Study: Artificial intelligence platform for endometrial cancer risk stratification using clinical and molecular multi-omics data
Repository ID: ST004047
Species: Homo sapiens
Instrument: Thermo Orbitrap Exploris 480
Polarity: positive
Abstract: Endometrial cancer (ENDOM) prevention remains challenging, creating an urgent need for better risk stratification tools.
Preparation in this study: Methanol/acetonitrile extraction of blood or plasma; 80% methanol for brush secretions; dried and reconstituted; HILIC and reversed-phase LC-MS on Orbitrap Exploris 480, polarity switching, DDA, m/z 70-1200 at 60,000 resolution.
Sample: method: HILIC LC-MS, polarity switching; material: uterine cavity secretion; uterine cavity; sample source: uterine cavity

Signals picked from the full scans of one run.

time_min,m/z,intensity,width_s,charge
3.59,592.469,6.0e6,5,1
3.60,459.248,8.9e6,5,-
3.61,568.339,2.3e7,5,1
3.61,519.325,1.7e7,7,-
3.61,535.299,9.7e6,5,-
3.61,464.313,9.2e6,6,1
3.63,550.386,9.9e6,5,1
3.63,548.372,9.7e6,5,1
3.63,566.321,8.2e6,5,1
3.64,524.371,2.6e8,5,1
3.64,544.339,5.9e7,6,1
3.64,546.353,5.3e7,5,1
3.64,316.248,5.2e7,5,1
3.64,562.327,2.6e7,5,1
3.64,438.298,2.0e7,5,1
3.65,599.380,1.4e7,11,2
3.66,522.355,1.4e8,5,1
3.66,560.311,1.3e7,5,1
3.67,314.233,4.2e7,5,1
3.67,188.071,2.9e7,7,1
3.67,247.144,2.3e7,7,1
3.67,510.355,8.0e6,5,1
3.68,520.339,9.0e7,5,1
3.68,621.393,1.6e7,10,2
3.68,542.321,1.5e7,5,1
3.68,558.295,8.3e6,5,1
3.70,496.339,5.1e8,5,1
3.70,526.292,1.4e7,5,1
3.70,478.328,6.2e6,5,1
3.71,518.321,8.0e7,5,1
3.71,534.295,5.0e7,5,1
3.71,508.376,1.5e7,5,1
3.71,494.324,1.5e7,5,1
3.71,459.248,1.2e7,5,1
3.71,991.672,7.6e6,4,1
3.71,510.392,6.8e6,5,1
3.74,502.292,3.1e7,6,1
3.74,482.325,2.4e7,5,1
3.75,480.308,2.7e7,5,1
3.75,643.406,1.7e7,9,2
3.75,504.306,5.9e6,5,1
3.76,482.360,2.1e7,5,1
3.77,478.293,1.3e7,5,1
3.79,665.419,1.9e7,9,2
3.79,454.293,1.4e7,5,1
3.80,310.201,1.2e7,7,1
3.81,288.217,6.1e7,7,1
3.85,687.432,1.7e7,9,2
3.86,137.046,4.3e7,3,1
3.88,709.445,1.8e7,9,2
3.92,307.044,4.1e7,9,1
3.92,291.070,3.1e7,9,1
3.92,731.458,2.3e7,7,2
3.96,286.202,3.1e7,7,1
3.96,753.471,2.2e7,6,2
3.97,775.484,1.8e7,7,2
3.99,512.335,1.6e7,8,1
4.01,797.498,1.5e7,7,2
4.03,287.101,7.4e6,5,1
4.05,88.022,7.2e6,7,1
4.06,819.511,1.1e7,8,2
4.06,134.027,9.0e6,6,1
4.08,841.524,8.9e6,9,2
4.11,863.537,7.6e6,7,2
4.12,260.186,3.8e7,5,1
4.19,84.081,8.0e6,4,-
4.22,84.081,7.5e6,4,-
4.33,583.255,9.0e6,5,1
4.42,246.170,7.0e7,7,1
4.42,304.212,6.8e6,5,1
4.45,127.098,1.5e7,18,-
4.59,103.054,1.7e7,7,1
4.59,244.080,9.9e6,7,1
4.59,210.050,7.1e6,6,1
4.60,120.081,1.7e8,7,1
4.60,166.086,1.4e8,7,1
4.60,127.098,2.8e7,14,1
4.60,99.092,9.3e6,23,-
4.60,149.060,5.9e6,6,1
4.62,188.071,6.6e7,6,1
4.62,307.044,8.4e6,14,1
4.63,205.097,1.3e7,6,1
4.63,146.060,8.2e6,7,1
4.66,331.165,1.3e7,6,1
4.67,86.097,1.3e7,2,-
4.68,192.066,1.2e7,7,1
4.68,209.092,1.1e7,7,1
4.71,232.154,7.6e7,7,1
4.71,322.055,3.5e7,7,1
4.71,306.081,1.6e7,7,1
4.72,633.255,3.0e7,6,1
4.72,152.057,9.3e6,7,1
4.72,655.237,6.8e6,5,1
4.72,87.100,6.5e6,2,1
4.73,86.096,1.1e8,5,1
4.73,132.102,1.0e8,6,1
4.79,85.076,6.9e6,7,-
4.82,85.076,6.5e6,3,1
4.83,326.255,6.6e6,6,1
4.83,130.098,5.9e6,6,1
